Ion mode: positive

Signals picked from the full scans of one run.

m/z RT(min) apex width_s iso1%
302.889 15.48 1.1e1 5 -
660.591 15.49 3.6e1 3 -
515.335 15.49 2.4e1 7 -
603.524 15.49 2.4e1 6 -
666.647 15.49 2.4e1 7 -
495.436 15.49 1.4e1 3 -
618.551 15.50 5.5e1 5 -
496.454 15.50 3.9e1 16 -
644.561 15.50 3.3e1 8 -
575.495 15.50 2.9e1 4 -
666.634 15.50 2.5e1 7 -
700.629 15.50 2.1e1 5 -
587.510 15.50 2.0e1 4 -
524.484 15.51 6.0e1 9 -
636.591 15.51 5.9e1 10 -
624.604 15.51 4.0e1 8 -
245.875 15.51 3.0e1 11 -
656.588 15.51 2.5e1 4 -
413.249 15.51 2.3e1 6 -
468.429 15.51 1.9e1 3 -
499.471 15.51 1.6e1 4 -
699.575 15.51 1.5e1 5 -
588.513 15.52 5.8e1 14 -
602.524 15.52 5.0e1 10 -
482.441 15.52 2.8e1 7 -
506.448 15.52 2.7e1 5 -
684.596 15.52 2.2e1 5 -
629.529 15.52 1.5e1 5 -
170.097 15.52 1.4e1 10 -
662.601 15.53 3.9e1 7 -
678.639 15.53 3.2e1 7 -
114.021 15.53 2.3e1 8 -
648.603 15.53 4.7e1 5 -
145.955 15.53 4.4e1 7 -
569.550 15.53 2.2e1 4 -
286.892 15.53 1.6e1 5 -
522.470 15.54 6.4e1 21 -
596.571 15.54 4.9e1 6 -
145.958 15.54 4.5e1 8 -
938.502 15.54 3.5e1 4 -
537.484 15.54 2.9e1 6 -
631.539 15.54 2.7e1 8 -
284.902 15.54 2.5e1 5 -
689.621 15.54 1.8e1 4 -
102.134 15.54 1.5e1 7 -
606.553 15.55 6.4e1 17 -
554.531 15.55 6.3e1 2 32
595.545 15.55 3.5e1 6 -
581.535 15.55 3.3e1 6 -
427.280 15.55 3.3e1 3 -
494.438 15.55 2.9e1 6 -
284.908 15.55 2.6e1 6 -
720.665 15.55 1.9e1 7 -
241.875 15.55 1.7e1 8 -
140.963 15.55 1.3e1 5 -
534.467 15.56 5.6e1 21 -
542.518 15.56 3.5e1 3 -
583.553 15.56 2.2e1 9 -
313.892 15.56 1.8e1 5 -
215.122 15.56 1.3e1 7 -
510.477 15.57 4.5e1 6 -
637.594 15.57 2.8e1 4 -
628.546 15.57 2.7e1 4 -
167.987 15.57 1.5e1 7 -
163.995 15.57 1.0e1 5 -
562.499 15.58 6.3e1 7 -
620.574 15.58 6.2e1 4 -
560.492 15.58 4.1e1 4 55
644.571 15.58 3.8e1 6 -
496.462 15.58 3.6e1 7 -
646.579 15.58 4.8e1 7 -
610.577 15.58 4.7e1 14 -
541.526 15.58 2.7e1 8 -
521.457 15.58 1.8e1 5 -
701.620 15.58 1.3e1 3 -
551.502 15.59 4.2e1 23 -
664.634 15.59 3.9e1 11 -
563.491 15.59 3.5e1 4 -
547.475 15.59 1.8e1 5 -
470.448 15.59 1.7e1 5 -
338.327 15.60 5.2e1 5 -
607.552 15.60 3.7e1 6 -
652.625 15.60 3.4e1 3 -
138.984 15.60 2.2e1 16 -
515.321 15.60 1.3e1 6 -
589.505 15.61 3.2e1 5 -
579.521 15.61 3.2e1 4 -
649.597 15.61 2.5e1 9 -
555.538 15.61 2.4e1 5 -
103.964 15.61 2.2e1 18 -
700.621 15.61 2.0e1 5 -
539.493 15.62 3.1e1 8 -
498.471 15.62 2.9e1 9 -
117.969 15.62 1.6e1 10 -
466.404 15.62 1.3e1 4 -
182.185 15.62 1.1e1 6 -
593.543 15.63 3.8e1 10 -
514.500 15.63 1.9e1 8 -
136.026 15.63 1.1e1 8 -
145.958 15.64 4.6e1 3 -
630.552 15.64 4.3e1 22 -
560.482 15.64 4.1e1 6 -
664.618 15.64 3.9e1 7 -
115.967 15.64 3.1e1 3 -
700.609 15.64 2.2e1 6 -
588.506 15.64 5.4e1 8 -
526.504 15.64 5.3e1 9 -
565.511 15.64 4.3e1 5 -
676.623 15.64 4.1e1 15 56
609.574 15.64 3.3e1 8 -
637.608 15.64 2.8e1 3 -
666.637 15.64 2.4e1 6 -
137.970 15.64 1.0e1 7 -
604.534 15.65 5.9e1 2 -
540.508 15.65 5.8e1 5 -
932.564 15.65 5.7e1 8 57
662.612 15.65 5.2e1 5 -
567.532 15.65 5.0e1 6 -
546.462 15.65 3.7e1 12 -
642.538 15.65 2.7e1 4 -
453.746 15.65 1.9e1 4 -
504.421 15.65 1.6e1 8 -
505.230 15.65 1.4e1 7 -
590.519 15.66 6.5e1 5 -
634.572 15.66 5.2e1 4 -
601.507 15.66 2.6e1 5 -
663.631 15.66 2.4e1 8 -
509.448 15.66 1.7e1 6 -
569.416 15.66 1.6e1 5 -
102.511 15.66 1.2e1 4 -
458.443 15.66 1.2e1 3 -
140.998 15.67 6.6e1 19 -
338.332 15.67 5.2e1 7 30
508.451 15.67 5.2e1 12 -
678.634 15.67 4.1e1 8 -
593.553 15.67 3.8e1 3 -
535.479 15.67 3.4e1 3 -
621.570 15.67 3.0e1 4 -
647.590 15.67 2.7e1 9 -
524.482 15.68 6.3e1 9 -
406.310 15.68 6.2e1 7 -
622.588 15.68 5.8e1 14 -
596.563 15.68 5.1e1 8 -
649.600 15.68 3.0e1 5 -
484.456 15.68 2.8e1 16 -
698.605 15.68 2.8e1 6 -
667.636 15.68 2.1e1 6 -
934.559 15.68 2.1e1 5 -
526.493 15.69 4.6e1 5 -
660.598 15.69 4.3e1 12 -
555.525 15.69 3.8e1 7 -
652.608 15.69 3.4e1 5 -
704.638 15.69 3.2e1 6 -
413.257 15.69 2.6e1 7 -
559.347 15.69 1.8e1 5 -
911.464 15.69 1.4e1 4 -
638.614 15.69 4.5e1 5 -
716.647 15.69 2.6e1 11 -
595.559 15.70 3.6e1 15 -
441.276 15.70 2.2e1 5 -
687.609 15.70 2.0e1 5 -
544.445 15.70 1.8e1 7 -
487.323 15.70 1.1e1 6 -
557.439 15.70 1.0e1 5 -
486.472 15.70 1.0e1 5 -
562.496 15.71 6.6e1 17 -
624.597 15.71 5.2e1 9 -
510.469 15.71 4.6e1 18 -
146.981 15.71 2.9e1 5 -
702.639 15.71 2.7e1 8 -
573.364 15.71 2.4e1 6 -
548.483 15.72 5.8e1 6 -
665.626 15.72 2.5e1 4 -
561.462 15.72 2.4e1 6 -
507.243 15.72 1.3e1 5 -
696.617 15.72 1.3e1 4 -
713.632 15.72 1.2e1 3 -
129.992 15.72 1.1e1 4 -
579.533 15.73 4.3e1 15 -
644.572 15.73 3.9e1 8 -
525.489 15.73 3.3e1 7 -
645.566 15.73 2.6e1 4 -
556.532 15.73 2.4e1 5 -
158.966 15.73 2.3e1 7 -
241.880 15.73 1.8e1 3 -
182.188 15.73 1.5e1 6 -
622.580 15.74 6.3e1 2 -
522.465 15.74 4.8e1 3 -
551.509 15.74 3.6e1 4 -
613.492 15.74 2.2e1 5 -
758.532 15.74 1.9e1 5 -
515.322 15.74 1.5e1 6 -
650.610 15.75 5.1e1 5 -
141.983 15.75 5.0e1 4 -
672.604 15.75 3.3e1 4 -
223.987 15.75 3.3e1 15 -
670.573 15.75 3.1e1 10 -
933.547 15.75 2.9e1 4 -
597.580 15.75 2.9e1 14 -
680.659 15.75 2.6e1 4 -
101.515 15.75 2.1e1 10 -
714.643 15.75 1.9e1 5 -
685.588 15.75 1.3e1 3 -
536.482 15.75 6.4e1 9 -
512.486 15.75 4.1e1 24 -
243.879 15.75 3.9e1 3 -
688.616 15.75 3.5e1 3 -
496.460 15.75 3.4e1 7 44
528.524 15.75 2.2e1 4 -
559.460 15.75 2.1e1 4 -
102.131 15.75 1.6e1 4 -
520.456 15.76 3.9e1 11 -
522.469 15.77 5.6e1 16 -
607.564 15.77 5.2e1 13 -
574.496 15.77 5.0e1 10 -
591.521 15.77 4.8e1 3 -
572.472 15.77 3.6e1 6 -
623.576 15.77 3.3e1 9 -
673.589 15.77 1.6e1 5 -
472.455 15.77 1.4e1 4 -
185.115 15.77 1.0e1 6 -
616.543 15.78 5.8e1 5 -
588.519 15.78 5.3e1 3 -
700.612 15.78 3.2e1 5 -
663.618 15.78 2.9e1 5 -
611.592 15.78 2.5e1 6 -
507.443 15.78 1.9e1 5 -
165.987 15.78 1.6e1 9 -
582.550 15.79 6.2e1 19 -
619.549 15.79 4.5e1 3 -
396.197 15.79 4.1e1 3 -
656.559 15.79 2.7e1 6 -
506.445 15.79 2.5e1 12 -
101.014 15.79 2.2e1 4 -
514.499 15.79 1.9e1 3 -
624.590 15.80 5.4e1 4 -
498.471 15.80 3.9e1 6 -
563.496 15.80 3.6e1 6 -
687.582 15.80 2.1e1 5 -
682.581 15.80 1.9e1 8 -
676.617 15.80 4.7e1 8 -
549.482 15.80 3.7e1 3 -
539.495 15.80 3.5e1 5 -
600.506 15.80 3.5e1 11 -
338.326 15.80 3.3e1 6 -
523.466 15.80 2.7e1 7 -
679.635 15.80 2.6e1 8 -
513.491 15.80 1.8e1 9 -
616.533 15.81 5.3e1 3 -
674.617 15.81 3.2e1 9 56
653.628 15.81 2.6e1 3 -
707.667 15.81 1.8e1 8 -
622.577 15.82 6.3e1 5 -
648.595 15.82 5.6e1 22 -
470.423 15.82 1.5e1 3 -
182.190 15.82 1.4e1 2 -
664.628 15.83 4.4e1 11 -
546.467 15.83 4.1e1 18 -
680.637 15.83 2.9e1 5 -
338.332 15.83 2.8e1 6 -
639.613 15.83 2.8e1 7 -
558.465 15.83 2.7e1 14 -
583.554 15.83 2.4e1 3 -
939.488 15.83 1.7e1 4 -
928.181 15.83 1.3e1 6 -
610.582 15.84 5.4e1 9 -
182.966 15.84 5.1e1 7 -
664.616 15.84 4.8e1 5 -
672.597 15.84 4.2e1 4 -
689.623 15.84 3.0e1 11 -
383.272 15.84 2.2e1 3 -
571.443 15.84 1.5e1 6 -
589.514 15.85 3.1e1 11 -
547.466 15.85 2.9e1 13 -
615.530 15.85 2.2e1 3 -
142.994 15.85 1.6e1 4 -
138.982 15.85 1.5e1 7 -
717.648 15.85 1.2e1 6 -
571.548 15.85 1.1e1 5 -
650.612 15.86 5.6e1 5 -
607.544 15.86 4.2e1 7 -
628.546 15.86 3.9e1 10 -
603.526 15.86 3.8e1 6 -
595.561 15.86 3.8e1 11 -
186.977 15.86 3.6e1 13 -
569.533 15.86 3.1e1 6 -
660.595 15.86 5.4e1 6 -
498.477 15.86 3.5e1 9 -
570.557 15.86 2.9e1 6 -
486.318 15.86 1.7e1 5 -
744.670 15.86 1.6e1 4 -
559.467 15.86 1.6e1 5 -
662.613 15.87 6.1e1 8 -
577.513 15.87 4.8e1 16 -
666.618 15.87 4.7e1 4 -
560.478 15.87 4.4e1 6 -
553.504 15.87 4.2e1 7 -
663.602 15.87 3.4e1 5 -
647.587 15.87 3.3e1 10 -
700.606 15.87 2.7e1 3 -
100.019 15.87 2.2e1 6 -
791.153 15.87 1.0e1 5 -
644.558 15.88 4.5e1 7 -
510.465 15.88 4.3e1 4 -
539.504 15.88 3.5e1 6 -
705.637 15.88 2.5e1 5 -
707.695 15.88 1.3e1 5 -
485.321 15.89 6.0e1 10 -
526.503 15.89 6.0e1 15 -
524.488 15.89 5.6e1 4 -
549.481 15.89 3.1e1 17 -
718.670 15.89 2.9e1 8 -
338.327 15.89 2.7e1 5 -
673.608 15.89 1.9e1 3 -
813.135 15.89 1.2e1 5 -
105.960 15.89 1.1e1 8 -
602.520 15.90 5.8e1 7 -
652.617 15.90 4.9e1 10 -
523.479 15.90 3.6e1 7 -
665.629 15.90 2.5e1 7 -
500.476 15.90 1.7e1 4 -
636.591 15.91 6.7e1 19 -
690.632 15.91 3.4e1 10 -
656.563 15.91 3.3e1 4 -
575.483 15.91 3.2e1 4 -
702.635 15.91 3.0e1 3 -
146.983 15.91 2.7e1 16 -
273.162 15.91 2.6e1 10 -
217.101 15.91 1.4e1 4 -
648.603 15.91 6.1e1 3 -
548.488 15.91 5.3e1 3 -
624.609 15.91 5.1e1 5 -
607.559 15.91 5.0e1 6 -
593.534 15.91 4.8e1 14 -
574.483 15.91 4.5e1 4 -
182.187 15.91 2.1e1 4 -
927.157 15.91 2.0e1 5 70
667.651 15.91 1.9e1 4 -
113.969 15.91 1.2e1 4 -
520.462 15.92 3.4e1 10 -
611.594 15.92 3.2e1 5 -
471.298 15.92 2.6e1 3 -
243.878 15.92 2.6e1 4 -
140.969 15.92 1.7e1 5 -
142.993 15.92 1.7e1 6 -
660.595 15.93 4.7e1 3 -
563.490 15.93 3.7e1 5 -
700.628 15.93 2.7e1 5 -
937.536 15.93 2.7e1 5 -
661.584 15.93 2.5e1 4 -
599.464 15.93 2.0e1 6 -
707.646 15.93 1.3e1 4 -
740.666 15.93 1.0e1 4 -
273.158 15.94 2.6e1 7 -
684.582 15.94 2.5e1 4 -
354.357 15.94 2.3e1 7 -
436.343 15.94 2.1e1 6 -
649.591 15.95 3.3e1 7 -
627.497 15.95 1.2e1 6 -
630.543 15.96 5.1e1 4 -
666.626 15.96 4.3e1 6 -
670.572 15.96 2.4e1 6 -
602.532 15.97 5.7e1 6 -
579.527 15.97 5.3e1 18 -
617.533 15.97 3.4e1 6 -
492.429 15.97 1.8e1 3 -
142.987 15.97 1.7e1 4 -
115.969 15.97 1.3e1 4 -
662.611 15.97 5.8e1 9 -
610.589 15.97 5.5e1 6 -
650.606 15.97 5.5e1 9 -
658.586 15.97 4.8e1 8 -
672.597 15.97 4.2e1 4 -
688.632 15.97 3.7e1 3 -
680.651 15.97 3.2e1 6 -
413.250 15.97 3.0e1 7 -
569.564 15.97 2.9e1 2 -
535.466 15.97 2.8e1 6 -
485.331 15.97 2.5e1 5 -
679.657 15.97 2.3e1 3 -
638.593 15.98 5.3e1 3 -
540.519 15.98 5.2e1 4 56
518.439 15.98 2.6e1 17 -
561.477 15.98 2.6e1 9 -
398.278 15.98 1.5e1 3 -
604.547 15.99 6.6e1 4 -
441.286 15.99 5.3e1 18 -
605.540 15.99 4.8e1 29 -
666.641 15.99 4.3e1 9 -
597.571 15.99 2.8e1 6 -
494.442 15.99 2.6e1 7 -
113.969 15.99 1.0e1 2 -
567.529 16.00 5.1e1 5 -
510.472 16.00 4.4e1 10 -
572.477 16.00 2.7e1 6 -
542.528 16.00 2.7e1 6 -
573.473 16.00 2.6e1 6 -
484.461 16.00 2.6e1 5 -
660.586 16.01 4.8e1 7 -
674.617 16.01 3.7e1 4 -
